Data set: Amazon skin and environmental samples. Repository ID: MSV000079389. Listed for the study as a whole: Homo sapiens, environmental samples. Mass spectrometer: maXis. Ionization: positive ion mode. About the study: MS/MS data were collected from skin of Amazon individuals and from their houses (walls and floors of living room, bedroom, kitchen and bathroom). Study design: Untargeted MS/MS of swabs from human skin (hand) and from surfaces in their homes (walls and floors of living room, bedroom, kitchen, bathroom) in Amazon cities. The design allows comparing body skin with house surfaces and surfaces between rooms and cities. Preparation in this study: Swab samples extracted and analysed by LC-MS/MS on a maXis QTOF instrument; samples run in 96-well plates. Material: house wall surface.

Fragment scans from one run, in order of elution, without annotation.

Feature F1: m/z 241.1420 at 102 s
108.090:49 113.101:57 121.105:49 125.097:51 127.111:59 149.101:52 166.040:63 179.082:52 183.100:97 202.075:50 220.118:52 223.134:50 223.165:100 241.141:90

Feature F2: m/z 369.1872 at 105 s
135.123:20 157.082:41 171.083:20 181.086:51 183.100:100 198.134:20 205.205:23 209.082:35 211.029:19 211.097:23 211.148:21 213.104:22 234.982:26 367.186:23

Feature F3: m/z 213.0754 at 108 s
91.058:47 107.049:49 125.059:49 149.096:44 151.037:67 152.041:65 153.057:55 154.127:51 167.070:59 171.068:45 177.057:100 195.068:71 196.034:55 213.073:84

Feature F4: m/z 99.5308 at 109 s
81.068:100

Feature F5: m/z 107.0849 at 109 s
79.053:31 107.086:100

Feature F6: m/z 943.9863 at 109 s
85.052:57 199.080:35 267.117:27 324.996:29 428.920:32 455.701:44 478.549:29 480.160:28 545.598:44 555.749:29 657.062:36 657.129:34 800.151:32 943.994:100

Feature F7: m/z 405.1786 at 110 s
154.045:60 179.018:59 183.011:100 183.097:94 196.006:73 199.069:64 210.063:72 213.079:65 217.066:66 221.143:65 224.145:76 253.062:63 296.006:63 323.164:60

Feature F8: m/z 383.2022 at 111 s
143.108:22 157.080:18 183.101:88 184.103:26 203.100:24 206.071:18 221.075:31 223.094:100 225.108:97 229.077:24 235.063:18 251.052:22 291.132:18 336.122:18

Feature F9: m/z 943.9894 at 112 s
123.040:26 256.041:29 265.142:31 291.084:27 312.975:27 313.073:30 384.128:31 446.992:28 449.126:29 581.494:41 599.114:30 667.119:33 685.467:41 943.984:100

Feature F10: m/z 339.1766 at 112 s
154.055:15 179.071:25 181.085:56 183.098:100 184.105:16 195.069:16 207.036:16 214.093:16 221.157:15 251.039:15 255.120:17 297.088:18 297.115:16 310.682:15

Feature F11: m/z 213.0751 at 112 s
99.046:71 122.010:35 125.057:41 135.043:44 151.039:76 153.053:52 155.112:46 165.056:55 168.077:45 177.050:46 184.072:35 195.064:41 195.101:41 213.074:100

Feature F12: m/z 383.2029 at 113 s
165.085:14 181.083:25 183.098:34 184.094:15 193.081:15 213.108:19 214.122:15 221.078:14 223.094:100 225.109:57 226.108:17 236.089:15 264.136:17 366.323:14

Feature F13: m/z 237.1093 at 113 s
93.069:49 125.095:42 133.085:44 144.071:42 151.074:45 173.099:47 177.126:40 179.044:58 186.074:51 201.971:40 207.014:49 207.040:44 214.081:39 237.112:100

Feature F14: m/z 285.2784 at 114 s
103.075:30 125.066:39 162.082:32 163.152:32 168.965:31 173.078:34 188.097:30 192.065:33 198.071:32 201.093:30 206.072:67 216.080:49 243.062:35 285.276:100

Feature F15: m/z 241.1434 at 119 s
96.089:67 135.078:45 153.094:46 153.129:47 179.084:62 181.087:43 183.101:100 186.017:45 195.075:55 201.034:48 202.033:41 207.140:74 208.100:49 215.036:41

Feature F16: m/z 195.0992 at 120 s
99.082:50 100.038:44 107.085:41 109.067:42 117.037:55 123.075:42 135.120:60 136.076:43 144.965:45 151.948:42 155.084:42 163.086:52 177.091:42 195.102:100

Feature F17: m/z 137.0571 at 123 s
95.090:34 97.034:46 109.066:55 109.099:48 113.035:66 119.087:69 122.036:42 125.050:49 135.046:69 137.059:100

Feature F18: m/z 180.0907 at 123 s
91.074:28 105.034:25 118.046:26 135.081:28 140.029:36 140.981:25 148.047:34 150.044:30 161.014:30 162.082:25 171.085:100 171.122:25 173.083:31 180.089:42

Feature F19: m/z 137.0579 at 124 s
91.055:36 109.099:45 131.971:28 137.060:100

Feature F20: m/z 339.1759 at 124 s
125.090:20 162.083:15 165.085:20 171.084:13 180.092:26 181.016:14 181.085:88 183.100:100 184.101:25 206.090:14 225.101:13 257.144:16 300.169:14 311.138:13

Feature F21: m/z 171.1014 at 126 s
85.065:61 86.071:48 95.047:52 111.079:52 115.037:51 125.098:100 135.080:95 139.030:62 143.068:52 151.037:58 153.056:87 153.091:52 155.067:81 162.042:51

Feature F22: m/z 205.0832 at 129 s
107.087:57 126.102:58 129.086:51 130.086:65 143.106:51 149.091:59 159.090:54 159.825:58 165.052:56 169.087:50 183.113:56 184.089:51 187.093:100 187.127:57

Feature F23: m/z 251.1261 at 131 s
97.103:30 110.075:24 111.045:25 163.147:25 174.081:24 182.087:24 183.030:25 186.082:32 209.083:31 221.232:23 231.082:24 233.012:25 233.117:30 251.127:100

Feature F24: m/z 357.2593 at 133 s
123.119:28 125.092:23 177.005:29 179.015:23 181.085:45 183.101:94 195.094:28 199.101:22 227.128:22 263.048:24 337.121:22 355.199:22 355.285:30 357.259:100

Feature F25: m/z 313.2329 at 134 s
119.089:20 127.012:10 157.079:10 167.111:10 173.101:11 177.089:15 183.062:17 183.094:19 184.078:10 186.093:9 187.038:14 197.117:9 272.098:9 313.234:100

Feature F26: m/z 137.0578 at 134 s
82.063:48 91.055:40 95.082:43 96.960:55 109.040:54 125.044:55 127.050:69 137.059:100

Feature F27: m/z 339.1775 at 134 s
111.084:15 114.090:12 157.085:12 171.083:11 178.983:12 179.079:12 180.083:17 181.085:71 182.087:12 183.098:100 221.045:12 244.145:11 257.012:12 279.982:11

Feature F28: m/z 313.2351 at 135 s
114.056:22 137.094:21 155.068:22 181.081:21 183.100:46 185.026:23 185.101:21 201.042:21 201.988:26 228.109:30 235.131:26 237.068:22 242.065:24 313.234:100

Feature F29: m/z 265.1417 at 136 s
81.070:23 97.068:23 167.105:20 179.037:21 192.074:20 195.075:20 197.023:22 200.077:20 226.024:20 229.044:23 247.011:23 247.045:25 257.076:20 265.141:100

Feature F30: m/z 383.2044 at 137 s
181.084:31 183.100:61 184.103:35 221.077:24 223.094:68 224.092:22 225.110:100 233.083:18 237.077:14 239.040:17 249.084:14 301.058:15 347.078:14 363.130:13

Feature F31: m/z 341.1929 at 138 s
85.067:8 139.075:6 170.060:7 181.048:13 181.083:55 182.086:14 183.099:100 184.105:6 197.076:10 227.098:6 229.098:6 263.122:6 269.141:6 272.104:7

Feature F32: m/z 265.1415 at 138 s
112.987:24 162.062:22 175.008:22 175.150:25 178.072:25 181.056:23 194.997:25 199.067:25 209.122:22 221.149:22 231.135:25 237.114:30 249.119:24 265.142:100

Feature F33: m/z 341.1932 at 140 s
115.046:10 171.098:11 181.049:11 181.084:71 181.108:12 182.088:26 183.069:10 183.100:100 183.127:11 184.104:20 199.099:10 200.105:14 252.124:12 301.100:12

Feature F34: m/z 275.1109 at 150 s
95.047:13 111.084:14 157.088:16 179.069:13 181.088:19 235.097:20 238.079:13 241.113:14 241.142:27 256.149:13 257.052:14 257.144:19 259.121:23 275.111:100

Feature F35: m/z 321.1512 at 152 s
86.064:7 99.046:7 152.063:10 153.057:7 179.067:8 204.053:7 209.077:8 288.164:8 300.138:7 303.141:50 304.147:14 319.132:15 319.161:8 321.153:100

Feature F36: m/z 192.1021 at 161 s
123.082:7 125.093:8 129.057:7 134.043:6 147.117:7 148.081:6 149.967:6 159.087:7 167.975:7 170.050:7 175.095:6 182.066:6 184.102:7 192.102:100

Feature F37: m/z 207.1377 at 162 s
96.088:29 121.098:34 123.081:62 128.967:33 134.108:27 138.062:32 149.094:67 151.076:26 151.111:28 171.097:35 175.050:27 177.092:29 189.091:56 207.135:100

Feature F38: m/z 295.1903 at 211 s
91.055:45 99.081:40 109.101:44 128.079:47 133.101:75 135.081:57 137.095:53 175.113:42 179.077:53 201.127:53 211.133:51 261.147:47 277.182:100 279.141:57

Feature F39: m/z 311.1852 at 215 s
95.086:47 109.065:46 143.105:60 147.116:44 189.127:79 209.117:100 237.089:69 259.207:49 275.200:98 277.215:49 295.137:50 295.189:44 309.164:53 311.183:60

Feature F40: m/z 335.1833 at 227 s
107.083:8 137.060:9 141.089:9 143.108:10 153.066:9 167.105:10 169.107:10 181.050:15 183.100:10 207.139:9 317.176:16 319.154:8 333.166:17 335.184:100

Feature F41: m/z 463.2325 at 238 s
89.060:45 103.043:43 107.048:77 133.086:96 177.113:90 189.130:59 211.075:75 225.094:64 251.124:49 281.157:79 282.160:65 283.172:73 461.242:39 463.229:100

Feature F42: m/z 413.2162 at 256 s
95.051:58 125.093:50 141.054:47 143.106:60 149.096:77 155.108:56 205.125:49 211.130:40 211.168:48 219.097:46 251.169:47 379.248:39 395.242:42 413.214:100

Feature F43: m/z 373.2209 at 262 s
111.082:7 125.096:10 127.112:8 149.131:7 157.121:7 185.077:7 209.157:13 211.134:8 337.196:8 339.220:7 355.118:7 357.205:7 371.203:7 373.218:100

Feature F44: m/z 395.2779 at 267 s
109.065:50 123.080:43 125.095:55 127.076:51 153.094:52 155.105:71 173.132:44 209.119:65 211.134:74 377.233:53 377.267:64 377.324:45 393.224:100 395.276:77

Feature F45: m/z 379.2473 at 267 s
95.086:47 99.046:54 109.099:48 121.070:52 143.107:77 155.108:49 159.114:49 167.107:46 184.074:44 209.118:73 211.130:47 295.190:55 377.190:55 377.230:100

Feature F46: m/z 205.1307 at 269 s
93.073:11 111.116:10 115.044:15 130.089:10 161.087:10 163.107:12 163.150:13 165.139:15 172.078:11 175.092:11 185.103:12 194.103:13 203.114:14 205.129:100

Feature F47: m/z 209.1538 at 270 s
99.042:33 106.039:35 114.065:29 119.087:33 123.079:32 127.078:44 149.057:40 151.112:46 156.063:32 164.142:28 173.131:39 175.150:47 191.104:33 209.151:100

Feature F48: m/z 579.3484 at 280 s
125.095:7 267.154:8 299.190:6 309.173:10 327.154:6 337.197:9 363.221:6 465.279:8 523.330:7 561.345:8 563.353:9 576.302:8 577.335:62 579.350:100

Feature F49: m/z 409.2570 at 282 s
99.043:28 125.094:38 127.111:38 135.081:40 151.110:28 157.100:42 163.111:37 173.133:37 375.249:33 391.247:32 393.223:45 393.263:43 407.239:39 409.258:100

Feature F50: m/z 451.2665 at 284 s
99.046:11 127.073:8 172.093:8 183.103:8 225.116:8 227.127:12 245.141:9 257.154:9 261.189:8 307.150:11 351.214:10 433.298:9 449.252:51 451.267:100

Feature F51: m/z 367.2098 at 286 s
99.043:44 107.085:36 125.096:31 139.075:28 155.105:27 165.094:27 165.126:29 167.104:29 349.233:49 351.242:39 365.158:29 365.191:33 365.227:54 367.208:100

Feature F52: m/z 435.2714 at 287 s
125.097:8 171.103:10 211.129:6 227.126:16 313.218:5 399.242:7 401.239:5 415.235:12 416.234:9 417.267:5 419.247:6 433.221:18 433.256:40 435.271:100

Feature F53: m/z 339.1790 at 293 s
93.068:20 99.078:24 109.066:35 143.108:21 167.107:20 175.074:16 183.103:16 193.158:16 210.072:15 287.230:21 301.221:20 319.223:18 337.198:20 339.179:100

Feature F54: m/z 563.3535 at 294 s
171.100:5 183.097:6 291.201:7 296.153:6 306.203:5 309.165:6 369.230:6 447.273:6 465.286:6 525.355:5 543.347:6 547.354:6 561.337:53 563.354:100

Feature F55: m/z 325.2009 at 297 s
125.097:100 135.082:62 154.122:96 165.127:94 167.107:99 209.121:69 227.146:63 289.178:62 291.197:65 295.199:63 306.175:91 307.191:97 309.205:70 325.198:74

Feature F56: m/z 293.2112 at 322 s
99.080:38 119.081:41 125.098:46 135.079:50 137.097:33 149.135:40 151.112:49 171.105:38 176.107:33 212.143:33 217.123:46 248.163:33 277.217:62 293.209:100

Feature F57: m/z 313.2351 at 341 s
93.071:30 95.085:41 109.099:48 137.093:24 152.109:26 155.104:27 167.107:22 173.118:25 207.143:29 213.149:31 279.231:28 295.222:54 297.241:25 313.236:100

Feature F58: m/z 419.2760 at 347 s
121.103:6 123.122:5 147.117:6 149.062:4 178.128:6 194.115:4 207.107:5 241.140:4 328.151:5 343.238:7 401.271:9 403.280:6 417.256:8 419.275:100

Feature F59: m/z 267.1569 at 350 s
95.051:10 95.086:9 111.081:17 129.055:9 139.117:11 147.984:10 151.115:13 161.122:9 169.081:10 170.060:10 209.123:10 249.150:19 251.197:14 267.157:100

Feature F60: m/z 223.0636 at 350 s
119.035:19 124.041:18 161.100:24 163.091:23 163.109:19 183.097:18 191.000:69 192.998:19 193.980:19 194.165:22 207.033:100 207.140:36 209.010:34 223.066:39

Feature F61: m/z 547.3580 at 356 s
125.089:8 147.115:8 149.096:7 213.113:8 227.129:7 293.212:8 345.213:7 363.208:10 447.284:10 511.374:7 526.279:8 529.341:8 545.344:54 547.355:100

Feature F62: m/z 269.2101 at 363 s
81.074:45 95.084:44 125.094:57 134.106:44 155.105:65 161.132:43 181.083:43 215.182:43 223.066:55 223.202:70 233.153:43 233.189:55 251.202:100 252.206:81

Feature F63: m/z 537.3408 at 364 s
107.085:70 109.102:46 121.065:53 155.105:55 185.134:64 209.151:66 227.125:53 517.312:46 519.328:63 521.339:91 522.349:49 535.321:100 535.361:62 537.338:81

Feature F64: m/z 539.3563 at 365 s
99.078:53 107.082:68 109.065:67 125.096:100 197.121:55 209.155:91 227.128:85 259.174:55 319.219:70 353.235:72 505.343:97 519.336:77 521.346:71 523.356:54

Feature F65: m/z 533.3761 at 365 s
95.084:9 153.092:12 159.117:9 177.124:9 227.133:10 272.758:8 277.178:9 331.187:10 347.185:10 497.312:11 513.338:9 531.285:11 531.364:100 533.381:85

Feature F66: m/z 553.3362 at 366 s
125.096:67 139.110:37 172.106:46 191.138:36 227.132:56 227.161:57 365.230:45 373.204:38 535.329:100 536.334:50 537.339:48 550.370:58 551.327:49 551.353:76

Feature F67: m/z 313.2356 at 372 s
121.100:17 123.119:7 183.143:7 189.156:8 217.067:6 219.214:13 237.225:13 239.231:6 254.139:6 267.230:6 277.214:7 279.227:7 297.177:8 313.234:100

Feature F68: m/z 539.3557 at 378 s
125.096:77 127.110:62 143.107:70 159.118:50 172.104:61 181.123:46 191.143:43 193.156:45 225.149:44 227.174:47 235.165:55 485.336:61 521.346:100 537.338:78

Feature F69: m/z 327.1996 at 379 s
83.082:62 91.057:58 95.088:96 97.102:96 135.123:63 143.954:65 149.130:100 167.146:59 233.055:57 261.153:62 267.273:66 295.231:63 309.241:71 327.202:67

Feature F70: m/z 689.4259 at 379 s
119.084:53 125.096:54 151.113:58 155.110:74 187.114:69 209.153:100 227.128:64 257.153:55 309.173:60 361.211:58 467.322:54 483.312:57 653.402:58 671.405:65

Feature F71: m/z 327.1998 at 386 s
109.100:100 111.118:43 121.105:43 133.100:42 135.121:52 151.113:74 205.197:56 261.062:42 267.269:45 269.206:46 283.261:59 285.274:77 293.206:42 327.196:67

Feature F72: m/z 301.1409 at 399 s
97.101:6 113.135:6 115.077:6 123.079:7 156.085:7 163.112:7 169.086:8 171.106:7 181.163:7 227.152:6 281.231:10 283.195:6 283.262:10 301.142:100

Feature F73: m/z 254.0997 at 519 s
87.046:12 97.099:11 101.063:7 123.080:6 137.092:7 137.134:6 140.106:7 172.097:80 173.099:12 186.110:13 193.062:6 194.080:12 210.103:6 254.098:100

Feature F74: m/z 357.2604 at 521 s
97.013:5 101.095:5 139.148:5 153.124:6 168.111:5 176.968:7 194.193:5 216.988:5 247.167:5 319.218:5 332.305:5 338.344:5 355.279:16 357.261:100

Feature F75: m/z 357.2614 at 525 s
139.111:4 155.034:6 165.109:4 235.165:4 270.141:5 298.158:5 299.261:4 311.180:6 313.074:6 314.154:6 341.306:5 355.227:6 355.280:31 357.261:100

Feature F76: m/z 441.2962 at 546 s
95.086:13 141.094:24 158.081:12 271.171:12 277.178:13 353.182:11 378.209:13 390.707:12 422.750:12 423.278:15 438.499:12 439.365:18 439.506:16 441.295:100

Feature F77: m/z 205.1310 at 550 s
87.040:14 101.062:25 110.069:17 133.083:14 144.097:16 148.091:16 158.068:18 162.100:16 163.127:14 164.081:17 176.088:16 178.126:14 186.104:15 205.131:100

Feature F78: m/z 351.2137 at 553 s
86.058:6 107.075:7 124.087:6 133.092:9 195.125:8 229.212:10 231.140:6 266.188:6 273.247:7 298.188:7 335.278:26 349.199:27 349.248:6 351.212:100

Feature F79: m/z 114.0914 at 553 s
113.098:13 113.120:11 114.091:100 114.339:3 114.366:4 114.424:7

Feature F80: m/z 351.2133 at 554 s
89.064:6 98.985:6 133.085:7 151.099:10 183.092:7 187.122:6 220.106:6 265.177:6 307.665:6 333.204:10 335.278:16 336.283:8 349.198:22 351.212:100

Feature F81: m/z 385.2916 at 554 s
165.116:8 202.147:8 216.921:8 247.089:9 272.098:7 316.144:7 325.136:8 357.184:9 367.334:11 383.186:9 383.273:15 383.322:9 383.447:7 385.291:100

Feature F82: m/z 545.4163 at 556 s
101.057:5 157.107:6 204.155:6 227.806:6 261.145:64 262.152:10 273.188:6 304.140:6 313.233:6 417.242:6 543.311:7 543.377:7 543.407:11 545.416:100

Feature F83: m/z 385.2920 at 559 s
101.057:7 220.021:5 249.034:5 254.094:6 257.800:6 317.068:7 344.262:5 346.222:6 349.211:5 351.213:6 367.218:5 383.285:7 383.318:9 385.292:100

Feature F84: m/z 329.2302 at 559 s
101.075:10 139.113:10 144.040:10 188.119:10 211.168:8 223.122:11 229.113:9 240.133:11 284.105:10 293.177:9 295.189:8 311.212:15 314.144:8 329.232:100

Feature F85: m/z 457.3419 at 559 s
120.964:18 157.068:7 188.155:7 215.180:7 233.090:9 270.036:6 289.218:6 345.215:26 363.231:8 454.370:7 455.197:7 455.341:8 455.377:13 457.345:100

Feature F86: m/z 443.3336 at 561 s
159.092:10 199.073:12 203.148:10 220.122:11 250.155:12 270.056:11 303.156:13 307.146:11 315.156:12 394.318:12 427.358:10 440.364:11 441.319:16 443.335:100

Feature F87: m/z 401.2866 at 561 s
98.983:5 166.099:5 185.018:6 199.069:5 207.140:6 254.139:5 259.107:4 279.155:4 299.166:4 329.146:5 399.244:4 399.250:7 399.310:100 401.287:51

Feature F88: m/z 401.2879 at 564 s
143.068:6 192.899:6 210.034:9 269.223:6 299.165:10 305.157:8 340.741:7 359.774:6 386.794:6 395.195:7 399.176:9 399.207:6 399.308:100 401.288:90

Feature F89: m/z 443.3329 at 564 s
99.086:7 109.099:8 132.989:7 149.133:9 165.078:9 188.149:9 221.114:8 249.109:7 267.166:9 299.216:9 301.141:7 441.188:7 441.313:20 443.335:100

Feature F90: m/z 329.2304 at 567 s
101.071:13 145.099:11 149.029:15 176.849:9 209.118:11 233.154:13 267.159:10 268.148:11 269.214:10 290.142:9 293.225:15 295.192:13 311.121:13 329.230:100

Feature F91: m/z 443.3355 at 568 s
129.053:13 129.077:9 253.196:7 265.137:8 268.024:7 281.075:7 381.193:7 390.164:8 409.366:7 424.146:8 427.374:8 441.185:8 441.725:8 443.335:100
